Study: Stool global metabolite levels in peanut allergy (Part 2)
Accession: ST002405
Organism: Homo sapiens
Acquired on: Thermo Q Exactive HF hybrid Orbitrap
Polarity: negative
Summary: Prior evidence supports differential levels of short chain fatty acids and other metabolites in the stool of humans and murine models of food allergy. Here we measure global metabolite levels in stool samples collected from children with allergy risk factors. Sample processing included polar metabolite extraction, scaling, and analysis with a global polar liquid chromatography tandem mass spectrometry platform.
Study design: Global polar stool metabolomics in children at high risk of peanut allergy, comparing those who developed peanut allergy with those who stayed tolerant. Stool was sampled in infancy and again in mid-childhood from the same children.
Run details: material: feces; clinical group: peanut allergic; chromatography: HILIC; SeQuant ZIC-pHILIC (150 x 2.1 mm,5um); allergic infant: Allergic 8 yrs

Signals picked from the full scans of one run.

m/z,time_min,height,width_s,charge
91.039,25.08,6.9e4,27,-
394.851,25.10,1.2e5,330,-
361.865,25.10,6.1e4,87,-
89.038,25.12,7.2e4,14,-
131.071,25.23,4.1e4,29,-
414.847,25.25,4.7e4,76,-
73.028,25.28,1.6e5,16,-
89.008,25.36,7.1e4,12,-
100.966,25.36,4.2e4,27,-
500.815,25.40,6.5e4,79,1
95.979,25.40,5.8e4,54,-
73.028,25.43,1.1e5,5,-
166.054,25.43,8.6e4,32,-
128.035,25.43,4.3e4,40,-
73.028,25.51,1.2e5,5,-
258.909,25.53,5.3e4,79,-
89.039,25.55,7.0e4,15,-
447.833,25.55,4.8e4,38,-
121.029,25.58,1.5e5,153,-
101.060,25.58,8.3e4,60,1
105.935,25.58,4.5e4,6,-
238.913,25.60,6.4e4,92,-
166.054,25.64,7.8e4,32,-
89.039,25.71,7.2e4,12,-
131.071,25.71,4.1e4,8,-
434.843,25.73,5.1e4,101,-
96.987,25.75,4.0e4,18,-
145.050,25.77,4.6e4,25,-
93.018,25.90,4.8e4,43,-
101.980,25.90,4.5e4,10,-
129.055,25.90,4.3e4,25,1
143.107,25.92,2.0e5,249,1
291.895,25.92,1.6e5,124,-
126.016,25.92,1.6e5,72,-
73.028,25.92,1.4e5,36,-
88.039,25.94,1.2e5,15,-
90.027,25.96,1.5e5,525,-
117.018,25.96,4.0e4,31,-
92.021,25.99,7.7e4,138,-
100.966,25.99,5.1e4,13,-
101.980,25.99,4.5e4,10,-
89.038,26.01,6.7e4,11,-
89.008,26.03,7.9e4,6,-
311.891,26.05,9.4e4,122,-
145.050,26.05,4.8e4,17,-
166.054,26.07,7.1e4,23,-
101.980,26.07,4.2e4,13,-
88.039,26.13,1.3e5,22,-
356.904,26.13,4.7e4,86,-
364.873,26.16,9.4e4,115,-
89.038,26.16,7.6e4,18,-
111.019,26.16,4.5e4,22,-
344.877,26.18,1.3e5,118,-
89.008,26.18,7.5e4,10,-
450.841,26.18,6.0e4,102,-
87.008,26.18,5.9e4,199,-
91.038,26.18,4.0e4,11,-
347.885,26.22,1.7e5,36,1
272.922,26.22,1.2e5,62,-
367.882,26.25,1.0e5,36,-
417.855,26.25,8.3e4,75,1
506.832,26.25,8.0e4,45,-
101.003,26.25,7.7e4,20,-
93.000,26.25,7.6e4,112,-
440.860,26.25,6.8e4,63,-
378.886,26.25,5.4e4,34,-
484.850,26.25,4.9e4,48,-
145.983,26.25,4.0e4,14,-
101.980,26.27,6.3e4,27,-
129.055,26.27,5.7e4,52,-
144.943,26.27,4.0e4,16,-
89.008,26.29,7.9e4,14,-
145.978,26.29,4.3e4,27,-
100.966,26.33,8.8e4,16,-
334.896,26.35,2.0e5,53,1
824.725,26.35,5.0e4,31,-
94.963,26.35,4.0e4,14,-
140.977,26.38,1.6e5,24,-
206.949,26.38,1.1e5,32,-
612.796,26.38,8.6e4,36,-
84.990,26.38,7.6e4,36,-
93.018,26.38,5.0e4,18,-
117.019,26.38,4.9e4,23,-
124.001,26.38,4.4e4,17,-
96.987,26.42,9.1e4,30,-
101.003,26.44,8.6e4,14,-
89.039,26.44,7.9e4,13,-
101.060,26.44,7.0e4,14,-
145.983,26.44,4.9e4,15,-
556.805,26.44,4.2e4,45,-
145.006,26.44,4.1e4,13,-
397.859,26.46,9.1e4,101,-
100.967,26.46,6.1e4,12,-
89.009,26.46,4.9e4,6,-
91.039,26.48,8.1e4,34,-
84.990,26.48,6.5e4,21,-
94.963,26.53,4.0e4,18,-
89.008,26.55,7.7e4,21,-
101.023,26.55,4.9e4,32,-
94.963,26.61,4.1e4,13,-
101.980,26.63,4.7e4,21,-
145.050,26.63,4.6e4,13,-
145.050,26.65,4.8e4,66,-
101.060,26.67,8.4e4,60,-
95.979,26.67,6.7e4,39,-
129.055,26.67,5.3e4,32,-
91.039,26.70,7.1e4,15,-
93.018,26.70,4.8e4,17,-
105.935,26.70,4.2e4,9,-
166.054,26.78,7.8e4,36,-
111.019,26.78,4.4e4,10,-
131.071,26.80,4.3e4,19,-
76.969,26.80,4.0e4,70,-
126.016,26.82,8.4e4,42,-
93.018,26.87,4.2e4,10,-
88.039,26.89,1.3e5,73,-
288.887,26.89,1.2e5,31,-
235.904,26.89,5.6e4,27,-
172.957,26.89,4.6e4,34,-
115.076,26.91,1.4e5,44,-
89.039,26.91,7.1e4,5,-
308.883,26.91,6.9e4,30,-
341.868,26.91,5.9e4,31,-
361.864,26.91,4.2e4,36,-
140.977,26.91,4.0e4,22,-
91.039,26.93,7.7e4,12,-
92.033,26.93,4.0e4,113,-
255.901,26.96,6.9e4,22,-
73.028,26.98,1.3e5,38,-
89.039,27.09,4.7e4,11,-
131.071,27.11,4.2e4,15,-
101.023,27.11,4.0e4,22,-
94.963,27.13,4.2e4,34,-
134.960,27.17,2.0e5,19,-
73.028,27.17,1.2e5,12,-
244.905,27.20,6.5e4,11,-
91.039,27.24,6.2e4,31,-
204.913,27.26,2.0e5,21,-
118.957,27.26,1.1e5,5,-
89.039,27.26,7.7e4,16,-
238.889,27.26,4.6e4,22,-
94.963,27.26,4.3e4,32,-
96.976,27.29,4.0e4,17,-
162.939,27.31,4.7e4,18,-
89.008,27.33,7.7e4,59,-
95.979,27.33,5.7e4,46,-
206.897,27.37,5.5e4,15,-
260.880,27.37,4.8e4,23,-
140.939,27.37,4.6e4,11,-
74.967,27.40,5.1e4,8,-
97.983,27.42,1.3e5,10,-
89.038,27.42,8.3e4,19,-
117.954,27.42,4.5e4,10,-
171.138,27.47,8.9e4,17,-
126.016,27.47,6.9e4,15,-
233.155,27.47,5.3e4,22,-
129.091,27.47,4.6e4,18,-
165.040,27.47,4.5e4,13,-
101.959,27.47,4.0e4,12,-
117.962,27.50,9.9e4,9,-
244.932,27.50,9.8e4,50,-
184.929,27.50,8.0e4,19,-
140.004,27.52,1.1e5,34,-
87.044,27.52,8.0e4,19,-
115.975,27.52,7.2e4,13,-
91.039,27.52,6.1e4,16,-
322.841,27.54,1.0e5,32,-
115.039,27.54,4.8e4,15,-
100.964,27.56,2.0e5,13,-
140.978,27.56,1.9e5,30,-
200.941,27.56,1.9e5,51,-
198.956,27.56,1.4e5,20,-
240.857,27.56,1.3e5,28,-
129.055,27.56,7.4e4,28,-
422.798,27.56,5.3e4,12,-
714.596,27.56,5.2e4,14,-
174.915,27.56,4.8e4,12,-
620.712,27.56,4.1e4,15,-
376.771,27.59,2.4e5,22,-
282.888,27.59,2.1e5,38,-
199.908,27.59,2.1e5,30,-
512.685,27.59,2.0e5,20,-
218.914,27.59,1.5e5,26,-
116.071,27.59,1.5e5,26,-
261.909,27.59,1.5e5,28,-
362.860,27.59,1.4e5,24,-
382.844,27.59,1.2e5,33,-
476.728,27.59,1.2e5,23,-
638.685,27.59,9.9e4,19,-
183.965,27.59,9.4e4,30,-
520.756,27.59,9.0e4,27,-
96.002,27.59,7.4e4,30,-
360.797,27.59,7.0e4,28,-
676.641,27.59,7.0e4,19,-
202.901,27.59,6.9e4,18,-
138.991,27.59,6.4e4,17,-
174.985,27.59,6.1e4,38,-
698.687,27.59,5.8e4,18,-
199.170,27.59,5.6e4,47,-
161.957,27.59,5.0e4,10,-
596.668,27.59,4.8e4,8,-
260.981,27.59,4.7e4,29,-
361.866,27.59,4.4e4,8,-
558.712,27.59,4.1e4,15,-
337.821,27.61,1.2e5,20,-
236.926,27.61,1.2e5,13,-
496.711,27.61,9.4e4,18,-
238.876,27.61,9.0e4,17,-
600.728,27.61,7.6e4,16,-
614.640,27.61,7.3e4,14,-
176.071,27.61,5.4e4,9,-
239.863,27.61,5.1e4,18,-
302.858,27.61,4.5e4,17,-
284.886,27.61,4.4e4,8,-
140.939,27.61,4.2e4,22,-
107.879,27.61,4.0e4,8,-
114.055,27.61,4.0e4,8,-
236.794,27.64,1.2e5,21,-
514.683,27.64,1.1e5,18,-
244.893,27.64,9.4e4,25,-
440.770,27.64,7.7e4,19,-
101.060,27.64,7.5e4,30,-
216.907,27.64,5.3e4,46,-
72.957,27.64,5.1e4,27,-
93.018,27.64,4.7e4,17,-
798.642,27.64,4.1e4,12,-
98.966,27.64,4.1e4,11,-
430.739,27.66,2.2e5,19,-
74.967,27.66,1.9e5,19,-
598.731,27.66,1.7e5,18,-
198.855,27.66,1.2e5,16,-
117.962,27.66,1.2e5,14,-
236.796,27.66,1.1e5,15,-
278.852,27.66,9.0e4,29,-
188.980,27.66,5.1e4,9,-
399.821,27.66,5.0e4,19,-
128.034,27.66,4.9e4,7,-
260.831,27.66,4.3e4,20,-
161.434,27.66,4.2e4,20,-
296.824,27.66,4.0e4,11,-
636.687,27.68,1.7e5,22,-
574.687,27.68,1.1e5,17,-
612.642,27.68,1.1e5,17,-
166.054,27.68,8.2e4,59,-
89.008,27.68,7.5e4,13,-
392.775,27.68,5.8e4,6,-
184.908,27.68,5.4e4,7,-
145.050,27.68,5.3e4,23,-
154.880,27.68,5.2e4,25,-
154.950,27.68,5.0e4,9,-
516.682,27.68,4.2e4,8,-
115.975,27.70,1.2e5,14,-
256.870,27.70,1.2e5,22,-
123.980,27.70,9.4e4,26,-
210.881,27.70,9.0e4,14,-
736.644,27.70,7.8e4,6,-
117.954,27.70,7.3e4,19,-
262.910,27.70,6.5e4,25,-
712.597,27.70,6.2e4,11,-
154.949,27.70,5.1e4,26,-
652.596,27.70,4.2e4,8,-
164.071,27.70,4.2e4,27,-
182.910,27.72,2.6e5,26,-
358.799,27.72,1.9e5,32,-
222.885,27.72,1.9e5,39,-
159.965,27.72,1.7e5,25,-
538.728,27.72,1.6e5,21,-
674.642,27.72,1.4e5,19,-
340.813,27.72,1.0e5,19,-
432.738,27.72,9.1e4,21,-
161.944,27.72,8.1e4,31,-
244.910,27.72,7.5e4,25,-
91.039,27.72,7.5e4,13,-
650.598,27.72,6.9e4,6,-
282.867,27.72,6.8e4,24,-
576.685,27.72,6.3e4,6,-
126.016,27.72,6.3e4,16,-
151.039,27.72,5.7e4,6,-
92.033,27.72,5.3e4,9,-
460.819,27.72,5.2e4,14,-
486.751,27.72,4.0e4,20,-
378.769,27.72,4.0e4,9,-
420.800,27.74,2.5e5,29,-
100.964,27.74,2.3e5,21,-
96.969,27.74,1.1e5,9,-
140.005,27.74,1.0e5,14,-
179.929,27.74,7.7e4,22,-
89.039,27.74,7.3e4,8,-
700.685,27.74,4.7e4,13,-
105.935,27.74,4.6e4,15,-
115.076,27.76,9.4e4,22,-
458.756,27.76,8.2e4,26,-
72.980,27.76,5.1e4,33,-
145.949,27.76,5.1e4,23,-
256.861,27.76,5.0e4,10,-
299.865,27.78,8.4e4,24,-
172.925,27.78,7.7e4,28,-
414.766,27.78,7.6e4,30,-
96.988,27.78,5.8e4,22,-
138.991,27.78,5.3e4,11,-
201.906,27.78,4.5e4,17,-
161.944,27.81,7.3e4,24,-
95.967,27.81,7.1e4,27,-
96.977,27.81,4.5e4,9,-
183.905,27.81,4.4e4,15,-
260.829,27.81,4.2e4,21,-
160.911,27.83,2.7e5,9,-
117.962,27.83,9.9e4,9,-
134.960,27.83,6.7e4,10,-
75.008,27.83,4.3e4,7,-
129.091,27.83,4.2e4,17,-
197.921,27.83,4.0e4,22,-
116.981,27.85,2.5e5,6,-
115.975,27.85,6.8e4,11,-
117.954,27.85,6.2e4,12,-
126.016,27.85,5.6e4,7,-
93.000,27.85,5.4e4,11,-
74.967,27.87,1.5e5,12,-
129.055,27.87,5.6e4,42,-
160.986,27.89,2.5e5,7,-
118.963,27.89,9.9e4,8,-
101.060,27.89,8.3e4,22,-
101.023,27.89,4.6e4,52,-
116.982,27.91,2.2e5,8,-
111.019,27.91,6.4e4,11,-
93.018,27.91,4.8e4,14,-
128.034,27.91,4.6e4,8,-
89.039,27.93,7.9e4,17,-
91.039,27.93,7.2e4,10,-
131.071,27.93,4.2e4,20,-
116.936,27.95,2.2e5,9,-
123.980,27.95,5.8e4,7,-
115.076,27.97,8.5e4,13,-
117.962,27.97,7.3e4,7,-
160.912,27.99,1.9e5,12,-
89.008,27.99,8.0e4,14,-
74.967,27.99,6.8e4,8,-
92.033,27.99,5.5e4,15,-
115.039,27.99,4.2e4,17,-
94.963,27.99,4.0e4,27,-
117.954,28.03,5.2e4,11,-
118.963,28.05,5.3e4,5,-
100.964,28.09,6.2e4,4,-
89.008,28.11,7.6e4,13,-
89.038,28.11,7.6e4,14,-
126.016,28.11,4.9e4,20,-
116.982,28.16,8.4e4,5,-
160.986,28.16,7.3e4,5,-
95.979,28.16,5.4e4,18,-
73.028,28.18,1.0e5,61,-
160.912,28.24,5.8e4,16,-
101.060,28.26,8.6e4,30,-
89.039,28.26,7.7e4,17,-
122.967,28.26,4.7e4,9,-
121.029,28.29,1.7e5,39,-
126.017,28.29,5.1e4,21,-
91.038,28.31,4.2e4,10,-
162.939,28.33,5.5e4,33,-
260.880,28.37,4.9e4,48,-
129.055,28.37,4.4e4,12,-
238.889,28.40,5.1e4,64,-
126.016,28.40,4.8e4,8,-
204.913,28.49,1.6e5,37,-
121.029,28.49,1.4e5,22,-
73.028,28.51,1.4e5,47,-
115.076,28.51,1.4e5,33,-
91.039,28.51,7.7e4,64,-
95.979,28.53,6.1e4,69,-
89.038,28.55,7.2e4,7,-
244.906,28.58,4.6e4,39,-
89.039,28.62,6.7e4,4,-
89.039,28.67,7.0e4,9,-
138.941,28.69,5.0e4,11,-
126.016,28.71,4.0e4,9,-
89.008,28.80,7.3e4,11,-
89.038,28.80,4.8e4,8,-
89.039,28.89,4.7e4,8,-
122.967,28.95,1.4e5,35,-
129.055,28.97,4.4e4,20,-
89.038,29.00,6.9e4,8,-
87.008,29.11,4.9e4,9,-
93.018,29.11,4.2e4,16,-
94.963,29.11,4.1e4,28,-
89.039,29.13,7.4e4,7,-
91.039,29.13,6.3e4,9,-
122.967,29.15,1.4e5,19,-
89.008,29.19,7.6e4,16,-
129.055,29.26,4.5e4,28,1
91.039,29.28,6.9e4,11,-
89.038,29.31,7.7e4,11,-
122.967,29.37,1.4e5,5,-
145.050,29.37,4.0e4,27,-
121.029,29.44,1.4e5,48,-
93.018,29.44,4.5e4,13,-
89.008,29.46,8.0e4,5,-
92.033,29.46,4.6e4,45,-
91.039,29.51,7.8e4,23,-
120.972,29.51,4.4e4,11,-
126.017,29.51,4.2e4,11,-
94.963,29.55,4.4e4,9,-
129.055,29.64,4.5e4,12,-
89.039,29.66,7.9e4,11,-
89.008,29.66,4.1e4,5,-
89.008,29.73,7.4e4,27,-
89.038,29.77,7.1e4,10,-
